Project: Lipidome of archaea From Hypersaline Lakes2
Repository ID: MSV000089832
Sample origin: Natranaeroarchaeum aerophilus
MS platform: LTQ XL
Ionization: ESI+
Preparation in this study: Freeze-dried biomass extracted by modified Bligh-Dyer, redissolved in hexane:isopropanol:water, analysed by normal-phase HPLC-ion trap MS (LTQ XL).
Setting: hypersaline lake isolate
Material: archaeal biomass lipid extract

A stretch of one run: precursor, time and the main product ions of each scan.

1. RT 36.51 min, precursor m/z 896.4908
moz:248.9347; int:0.237
moz:602.9791; int:0.054
moz:621.1591; int:0.072
moz:863.2598; int:0.042
moz:864.5390; int:0.053
moz:865.2158; int:0.446
moz:877.0938; int:0.097
moz:879.1099; int:1.000

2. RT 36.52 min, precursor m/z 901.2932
moz:248.9241; int:0.289
moz:867.2342; int:0.084
moz:868.5283; int:0.092
moz:869.2206; int:0.436
moz:870.3408; int:0.118
moz:881.2073; int:0.157
moz:882.4213; int:0.144
moz:883.2166; int:1.000
moz:884.1888; int:0.258

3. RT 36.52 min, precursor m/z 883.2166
moz:216.8823; int:0.072
moz:230.7807; int:0.200
moz:248.8786; int:1.000
moz:319.2011; int:0.051
moz:337.1912; int:0.269
moz:357.2301; int:0.056
moz:435.1013; int:0.040
moz:449.1600; int:0.070
moz:529.0318; int:0.637
moz:530.1110; int:0.046
moz:571.0081; int:0.052
moz:585.0568; int:0.579
moz:586.1053; int:0.075
moz:603.0151; int:0.355
moz:604.0198; int:0.080
moz:653.1654; int:0.058

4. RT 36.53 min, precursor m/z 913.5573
moz:621.0602; int:0.705
moz:622.0195; int:0.046
moz:893.4008; int:0.041
moz:894.0820; int:0.204
moz:894.6987; int:1.000
moz:895.9142; int:0.064

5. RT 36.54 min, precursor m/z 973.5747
moz:248.8730; int:0.260
moz:340.8419; int:0.327
moz:413.6808; int:0.046
moz:415.8024; int:0.246
moz:614.4957; int:0.169
moz:615.3426; int:0.042
moz:619.4687; int:0.066
moz:621.2568; int:0.050
moz:693.9824; int:0.112
moz:695.9241; int:0.136
moz:696.9512; int:0.131
moz:698.1766; int:0.048
moz:803.1566; int:0.041
moz:881.4733; int:0.050
moz:898.0539; int:0.043
moz:899.0899; int:0.062
moz:900.5517; int:0.044
moz:901.3223; int:0.049
moz:929.1900; int:0.042
moz:939.1186; int:0.372
moz:940.2608; int:0.237
moz:941.5436; int:0.089
moz:953.1399; int:1.000
moz:954.2251; int:0.721
moz:955.2267; int:0.212
moz:960.7990; int:0.087
moz:971.2898; int:0.103

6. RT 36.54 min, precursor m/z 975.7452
moz:304.8749; int:0.044
moz:322.9475; int:0.051
moz:340.7894; int:1.000
moz:341.9177; int:0.142
moz:362.9857; int:0.261
moz:614.5336; int:0.509
moz:615.7137; int:0.356
moz:637.0172; int:0.367
moz:682.4853; int:0.045
moz:683.3167; int:0.170
moz:684.3959; int:0.086
moz:703.1104; int:0.098
moz:901.1008; int:0.040
moz:902.3207; int:0.042
moz:955.3436; int:0.067
moz:956.6030; int:0.294
moz:957.4537; int:0.193
moz:958.0960; int:0.150

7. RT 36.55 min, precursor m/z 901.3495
moz:248.8278; int:0.242
moz:867.3166; int:0.062
moz:868.5688; int:0.059
moz:869.2358; int:0.359
moz:870.3340; int:0.111
moz:881.2614; int:0.140
moz:883.0845; int:1.000
moz:884.2155; int:0.250

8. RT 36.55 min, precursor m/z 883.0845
moz:216.9263; int:0.063
moz:230.9044; int:0.170
moz:248.8491; int:1.000
moz:319.2820; int:0.066
moz:337.2375; int:0.316
moz:449.0955; int:0.054
moz:529.0141; int:0.652
moz:530.0511; int:0.105
moz:585.0529; int:0.542
moz:586.0182; int:0.125
moz:602.9744; int:0.345
moz:604.0041; int:0.071

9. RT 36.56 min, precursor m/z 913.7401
moz:616.4370; int:0.047
moz:621.0143; int:0.677
moz:622.2200; int:0.062
moz:641.1545; int:0.042
moz:647.3033; int:0.075
moz:893.9188; int:0.156
moz:894.7249; int:1.000
moz:895.7761; int:0.267

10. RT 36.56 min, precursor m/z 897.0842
moz:230.8893; int:0.052
moz:248.8853; int:0.395
moz:304.9975; int:0.047
moz:340.9071; int:0.099
moz:601.1887; int:0.045
moz:603.0644; int:0.067
moz:621.0781; int:0.131
moz:622.1625; int:0.046
moz:863.1403; int:0.046
moz:865.2231; int:0.499
moz:866.2542; int:0.201
moz:877.1250; int:0.076
moz:878.3343; int:0.147
moz:879.2134; int:1.000
moz:880.2639; int:0.416

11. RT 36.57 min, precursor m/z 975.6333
moz:304.8958; int:0.054
moz:322.8741; int:0.062
moz:340.8199; int:1.000
moz:341.9467; int:0.120
moz:362.9267; int:0.282
moz:613.8107; int:0.056
moz:614.6457; int:0.488
moz:615.7138; int:0.241
moz:616.8903; int:0.058
moz:637.0964; int:0.397
moz:683.2795; int:0.208
moz:684.2062; int:0.086
moz:695.6636; int:0.054
moz:703.0559; int:0.121
moz:901.1859; int:0.052
moz:902.3116; int:0.076
moz:955.1953; int:0.072
moz:956.0947; int:0.056
moz:956.7529; int:0.176
moz:957.6754; int:0.267
moz:958.3166; int:0.076

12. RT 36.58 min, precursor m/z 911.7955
moz:310.2181; int:0.051
moz:341.1484; int:0.084
moz:397.4363; int:0.043
moz:478.5074; int:0.042
moz:608.3416; int:0.044
moz:613.4529; int:0.068
moz:619.2012; int:0.047
moz:620.9489; int:1.000
moz:644.3635; int:0.085
moz:662.7139; int:0.044
moz:664.4018; int:0.100
moz:691.0739; int:0.086
moz:694.3989; int:0.043
moz:715.6691; int:0.047
moz:727.3829; int:0.061
moz:770.8080; int:0.102
moz:825.2717; int:0.044
moz:832.3847; int:0.075
moz:850.9065; int:0.040
moz:852.3837; int:0.109
moz:892.3655; int:0.174
moz:893.1008; int:0.391
moz:894.5049; int:0.938
moz:895.2820; int:0.181
moz:902.4432; int:0.047
moz:909.3784; int:0.179

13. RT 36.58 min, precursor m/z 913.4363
moz:621.1421; int:0.807
moz:894.2349; int:0.386
moz:894.9329; int:1.000

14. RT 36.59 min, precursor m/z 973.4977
moz:248.8717; int:0.383
moz:340.8718; int:0.446
moz:341.8702; int:0.049
moz:415.7393; int:0.707
moz:416.7899; int:0.048
moz:614.6182; int:0.227
moz:615.3271; int:0.108
moz:618.4290; int:0.064
moz:620.8814; int:0.102
moz:622.0012; int:0.050
moz:693.8552; int:0.416
moz:694.9495; int:0.070
moz:695.9780; int:0.233
moz:696.9672; int:0.156
moz:888.0984; int:0.066
moz:898.9976; int:0.050
moz:901.4356; int:0.059
moz:925.3138; int:0.066
moz:926.0406; int:0.067
moz:939.3228; int:0.739
moz:940.2833; int:0.414
moz:941.1995; int:0.132
moz:942.2918; int:0.097
moz:953.1938; int:1.000
moz:954.2651; int:0.811
moz:955.1307; int:0.337
moz:956.4863; int:0.124
moz:971.4394; int:0.189

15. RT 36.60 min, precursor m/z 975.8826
moz:248.8400; int:0.052
moz:304.9133; int:0.043
moz:322.7989; int:0.057
moz:340.9819; int:1.000
moz:341.9524; int:0.100
moz:363.0158; int:0.319
moz:614.1204; int:0.102
moz:614.8331; int:0.448
moz:615.7943; int:0.308
moz:616.7199; int:0.049
moz:637.1628; int:0.532
moz:682.8760; int:0.181
moz:684.0201; int:0.149
moz:703.0430; int:0.150
moz:956.6166; int:0.313
moz:957.7921; int:0.436

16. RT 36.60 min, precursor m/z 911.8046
moz:249.0064; int:0.056
moz:533.2381; int:0.041
moz:608.2755; int:0.041
moz:618.3535; int:0.050
moz:618.9618; int:0.064
moz:621.0241; int:1.000
moz:632.9412; int:0.069
moz:635.2873; int:0.052
moz:644.4640; int:0.047
moz:645.4018; int:0.117
moz:663.0345; int:0.054
moz:664.6285; int:0.041
moz:697.7035; int:0.069
moz:700.2662; int:0.095
moz:747.0460; int:0.050
moz:827.3647; int:0.070
moz:852.6133; int:0.064
moz:858.4245; int:0.042
moz:874.6866; int:0.055
moz:875.7352; int:0.042
moz:892.1531; int:0.418
moz:893.0588; int:0.153
moz:893.8850; int:0.130
moz:895.0325; int:0.468

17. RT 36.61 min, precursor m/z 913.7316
moz:363.0530; int:0.071
moz:621.0605; int:0.593
moz:622.0255; int:0.160
moz:636.9862; int:0.066
moz:641.0038; int:0.115
moz:894.6768; int:1.000
moz:895.8801; int:0.151
moz:896.9943; int:0.045

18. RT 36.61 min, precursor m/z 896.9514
moz:230.8745; int:0.049
moz:248.8844; int:0.337
moz:304.8591; int:0.041
moz:322.8836; int:0.041
moz:340.9546; int:0.106
moz:603.0501; int:0.063
moz:621.0193; int:0.214
moz:622.0134; int:0.043
moz:863.1821; int:0.041
moz:864.9995; int:0.579
moz:866.2839; int:0.132
moz:877.1735; int:0.103
moz:879.0139; int:1.000
moz:880.2505; int:0.248

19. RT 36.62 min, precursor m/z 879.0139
moz:216.8421; int:0.054
moz:230.8022; int:0.123
moz:248.8913; int:1.000
moz:290.9444; int:0.059
moz:305.0433; int:0.323
moz:322.8653; int:0.108
moz:333.1003; int:0.072
moz:335.1739; int:0.105
moz:435.2267; int:0.050
moz:449.1666; int:0.082
moz:528.9766; int:0.091
moz:571.1069; int:0.047
moz:580.9540; int:0.065
moz:583.0809; int:0.235
moz:583.9250; int:0.049
moz:585.0681; int:0.494
moz:586.1716; int:0.080
moz:599.1006; int:0.063
moz:600.3366; int:0.079
moz:601.0716; int:0.367
moz:602.0923; int:0.059
moz:603.1481; int:0.688
moz:604.0836; int:0.068
moz:860.4560; int:0.064
moz:861.3240; int:0.149

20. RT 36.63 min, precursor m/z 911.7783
moz:248.9072; int:0.088
moz:291.1815; int:0.061
moz:304.8200; int:0.095
moz:322.1094; int:0.060
moz:385.1633; int:0.080
moz:469.8749; int:0.062
moz:579.1379; int:0.071
moz:607.4363; int:0.066
moz:609.2875; int:0.090
moz:618.8721; int:0.128
moz:621.0356; int:1.000
moz:643.7487; int:0.091
moz:644.4116; int:0.080
moz:645.4470; int:0.160
moz:650.3974; int:0.080
moz:664.6607; int:0.083
moz:689.3636; int:0.083
moz:734.4986; int:0.084
moz:790.6415; int:0.065
moz:792.4937; int:0.097
moz:798.9722; int:0.061
moz:800.1270; int:0.062
moz:826.2098; int:0.069
moz:892.6313; int:0.077
moz:893.9302; int:0.653
moz:894.9612; int:0.244
moz:909.3039; int:0.071
moz:910.2258; int:0.149

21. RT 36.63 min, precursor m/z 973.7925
moz:248.9193; int:0.249
moz:340.8629; int:0.634
moz:415.7646; int:0.406
moz:416.7573; int:0.105
moz:614.4427; int:0.330
moz:618.3961; int:0.055
moz:620.9705; int:0.049
moz:621.7774; int:0.050
moz:693.9547; int:0.111
moz:694.8519; int:0.053
moz:696.0190; int:0.302
moz:696.9959; int:0.120
moz:698.0860; int:0.057
moz:833.0278; int:0.048
moz:901.1343; int:0.133
moz:926.1490; int:0.089
moz:939.2959; int:0.242
moz:940.2510; int:0.364
moz:941.2088; int:0.081
moz:943.2681; int:0.053
moz:952.6348; int:0.148
moz:953.2531; int:1.000
moz:954.3029; int:0.765
moz:955.3342; int:0.226
moz:956.4565; int:0.141
moz:957.3448; int:0.060
moz:971.3115; int:0.102
moz:972.1663; int:0.090

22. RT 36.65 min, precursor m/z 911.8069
moz:291.2271; int:0.064
moz:523.0513; int:0.117
moz:526.2191; int:0.090
moz:536.8778; int:0.093
moz:616.8959; int:0.068
moz:618.3876; int:0.078
moz:621.0809; int:0.986
moz:632.9813; int:0.082
moz:636.5258; int:0.084
moz:637.3333; int:0.060
moz:639.1275; int:0.074
moz:644.3531; int:0.112
moz:645.6732; int:0.101
moz:663.2253; int:0.087
moz:690.5436; int:0.116
moz:701.2612; int:0.114
moz:728.6812; int:0.082
moz:754.9910; int:0.090
moz:807.0074; int:0.079
moz:826.6341; int:0.105
moz:856.1722; int:0.075
moz:864.1081; int:0.064
moz:879.4739; int:0.085
moz:892.0512; int:0.108
moz:893.2200; int:0.440
moz:894.8654; int:1.000
moz:895.5276; int:0.069
moz:909.3115; int:0.318

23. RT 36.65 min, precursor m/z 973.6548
moz:230.9225; int:0.050
moz:248.9159; int:0.292
moz:340.9576; int:0.427
moz:415.6795; int:0.333
moz:614.7832; int:0.254
moz:620.1296; int:0.046
moz:621.0250; int:0.089
moz:680.4854; int:0.068
moz:682.4665; int:0.089
moz:683.1855; int:0.070
moz:693.8356; int:0.233
moz:696.0517; int:0.143
moz:696.9106; int:0.106
moz:698.0593; int:0.045
moz:803.2291; int:0.066
moz:835.0579; int:0.100
moz:886.1873; int:0.048
moz:889.0516; int:0.048
moz:900.9904; int:0.058
moz:939.2049; int:0.419
moz:940.2856; int:0.343
moz:941.2954; int:0.145
moz:953.3143; int:0.927
moz:954.3605; int:1.000
moz:955.2525; int:0.176
moz:956.3420; int:0.092
moz:957.2592; int:0.107
moz:971.2556; int:0.126

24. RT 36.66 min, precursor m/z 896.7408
moz:248.9547; int:0.270
moz:304.9615; int:0.059
moz:322.9954; int:0.054
moz:341.0217; int:0.137
moz:602.8978; int:0.066
moz:621.0126; int:0.286
moz:622.1257; int:0.058
moz:863.1920; int:0.069
moz:864.2917; int:0.069
moz:865.1953; int:0.486
moz:877.2549; int:0.108
moz:878.2846; int:0.146
moz:879.1094; int:1.000
moz:880.1519; int:0.058

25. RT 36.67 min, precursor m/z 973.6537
moz:249.0009; int:0.239
moz:340.8755; int:0.458
moz:415.7859; int:0.532
moz:614.2427; int:0.369
moz:614.9272; int:0.242
moz:616.2927; int:0.062
moz:621.1316; int:0.061
moz:680.7673; int:0.068
moz:693.9156; int:0.428
moz:695.1705; int:0.141
moz:696.2071; int:0.208
moz:697.0338; int:0.111
moz:698.1089; int:0.074
moz:804.4453; int:0.060
moz:887.4521; int:0.057
moz:898.8923; int:0.127
moz:901.1367; int:0.086
moz:929.3166; int:0.068
moz:936.5469; int:0.082
moz:938.6882; int:0.153
moz:939.3129; int:0.291
moz:940.2476; int:0.296
moz:953.1435; int:0.993
moz:954.2314; int:1.000
moz:955.1924; int:0.467
moz:956.4111; int:0.162
moz:971.0695; int:0.135
moz:972.0457; int:0.072

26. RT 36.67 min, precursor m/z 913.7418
moz:362.9594; int:0.128
moz:621.0013; int:0.603
moz:622.0155; int:0.185
moz:637.1012; int:0.203
moz:641.1776; int:0.240
moz:893.7476; int:0.112
moz:894.6492; int:1.000
moz:895.6826; int:0.253

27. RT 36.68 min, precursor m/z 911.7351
moz:255.0013; int:0.081
moz:340.8621; int:0.191
moz:367.4515; int:0.074
moz:373.1154; int:0.063
moz:465.1658; int:0.067
moz:494.3594; int:0.076
moz:540.8503; int:0.086
moz:577.2960; int:0.060
moz:595.2303; int:0.062
moz:614.0202; int:0.085
moz:619.2200; int:0.201
moz:621.0810; int:1.000
moz:643.3596; int:0.066
moz:644.2480; int:0.082
moz:664.6196; int:0.072
moz:691.8465; int:0.072
moz:754.4316; int:0.076
moz:777.8758; int:0.057
moz:798.3725; int:0.076
moz:805.9113; int:0.086
moz:824.0822; int:0.112
moz:875.2744; int:0.076
moz:892.2393; int:0.134
moz:893.1192; int:0.193
moz:894.4963; int:0.726
moz:895.2983; int:0.067
moz:903.3669; int:0.136
moz:909.2504; int:0.062

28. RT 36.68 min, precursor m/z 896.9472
moz:230.8421; int:0.041
moz:248.8201; int:0.346
moz:304.8707; int:0.054
moz:322.9207; int:0.070
moz:340.9173; int:0.171
moz:601.0209; int:0.053
moz:603.1165; int:0.066
moz:619.1933; int:0.053
moz:621.0005; int:0.355
moz:622.1287; int:0.092
moz:863.2679; int:0.046
moz:864.5049; int:0.081
moz:865.2047; int:0.438
moz:866.2789; int:0.087
moz:877.2982; int:0.083
moz:878.2034; int:0.118
moz:879.1807; int:1.000
moz:880.3049; int:0.237

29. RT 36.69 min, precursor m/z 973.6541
moz:248.8587; int:0.325
moz:305.1082; int:0.046
moz:340.8220; int:0.735
moz:358.1399; int:0.071
moz:415.8217; int:0.368
moz:416.7528; int:0.076
moz:614.5297; int:0.499
moz:615.2321; int:0.041
moz:693.9277; int:0.244
moz:694.8776; int:0.094
moz:695.9629; int:0.201
moz:697.1201; int:0.226
moz:697.9589; int:0.132
moz:700.1572; int:0.067
moz:901.2944; int:0.044
moz:939.1871; int:0.382
moz:940.1228; int:0.210
moz:941.5977; int:0.127
moz:953.1675; int:1.000
moz:954.2830; int:0.676
moz:955.1004; int:0.240
moz:955.9944; int:0.072
moz:956.8737; int:0.131
moz:971.3133; int:0.060

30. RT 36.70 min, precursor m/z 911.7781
moz:340.8444; int:0.121
moz:453.1401; int:0.056
moz:497.7573; int:0.061
moz:542.1268; int:0.122
moz:595.2766; int:0.102
moz:614.3115; int:0.117
moz:616.9976; int:0.100
moz:619.0774; int:0.217
moz:621.1487; int:1.000
moz:636.5904; int:0.112
moz:639.2711; int:0.060
moz:646.4384; int:0.078
moz:663.0167; int:0.054
moz:690.8987; int:0.092
moz:697.0704; int:0.069
moz:716.6863; int:0.067
moz:797.1083; int:0.072
moz:825.5333; int:0.144
moz:827.5627; int:0.099
moz:830.6742; int:0.055
moz:852.3311; int:0.081
moz:855.5862; int:0.063
moz:865.2803; int:0.101
moz:891.4539; int:0.054
moz:892.5975; int:0.463
moz:894.2773; int:0.167
moz:895.0921; int:0.387
moz:909.4179; int:0.071
